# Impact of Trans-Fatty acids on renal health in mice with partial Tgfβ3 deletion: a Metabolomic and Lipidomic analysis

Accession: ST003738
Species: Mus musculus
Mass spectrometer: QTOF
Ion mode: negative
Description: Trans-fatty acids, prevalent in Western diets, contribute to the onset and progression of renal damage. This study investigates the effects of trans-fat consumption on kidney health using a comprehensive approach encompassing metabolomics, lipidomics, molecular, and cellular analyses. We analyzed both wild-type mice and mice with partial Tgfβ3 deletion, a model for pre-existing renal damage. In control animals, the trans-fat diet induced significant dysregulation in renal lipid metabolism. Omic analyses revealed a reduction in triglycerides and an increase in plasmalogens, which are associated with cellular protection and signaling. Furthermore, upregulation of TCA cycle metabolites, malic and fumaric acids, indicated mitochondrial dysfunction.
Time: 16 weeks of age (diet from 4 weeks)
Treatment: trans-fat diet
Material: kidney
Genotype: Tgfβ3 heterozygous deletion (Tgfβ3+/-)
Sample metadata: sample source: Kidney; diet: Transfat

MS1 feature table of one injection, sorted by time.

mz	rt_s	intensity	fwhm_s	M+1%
1096.195	1155	1.2e3	166	-
166.994	1155	1.1e3	4	-
875.684	1155	9.8e2	37	-
293.987	1156	2.0e3	310	-
913.662	1156	1.3e3	48	-
329.958	1156	1.0e3	192	-
1126.168	1157	2.1e3	174	-
256.935	1157	1.4e3	230	-
191.950	1157	1.1e3	9	-
299.935	1159	2.9e3	253	23
521.992	1160	1.8e3	208	-
160.976	1160	1.2e3	19	-
254.936	1161	3.2e3	275	-
1102.142	1162	1.8e3	152	-
243.890	1163	1.0e3	130	-
878.088	1163	9.7e2	182	-
363.928	1163	9.6e2	48	-
370.003	1164	2.2e3	234	33
534.019	1164	1.3e3	237	-
115.991	1164	8.6e2	15	-
328.956	1165	3.2e3	268	-
374.955	1166	2.0e3	206	-
444.020	1166	9.9e2	131	-
1103.141	1167	1.3e3	162	-
123.878	1167	9.0e2	39	-
1114.146	1168	1.7e3	170	-
255.941	1168	1.1e3	94	-
328.981	1169	1.1e3	6	-
231.931	1169	9.6e2	14	-
447.974	1170	2.7e3	230	-
138.906	1170	9.6e2	33	-
820.063	1170	9.3e2	127	-
429.047	1170	8.9e2	35	-
355.029	1172	3.2e3	210	29
523.988	1172	1.3e3	198	-
413.002	1172	1.1e3	246	-
250.145	1172	1.1e3	22	-
670.029	1173	1.4e3	232	-
1118.137	1173	1.2e3	171	-
96.939	1174	8.7e2	32	-
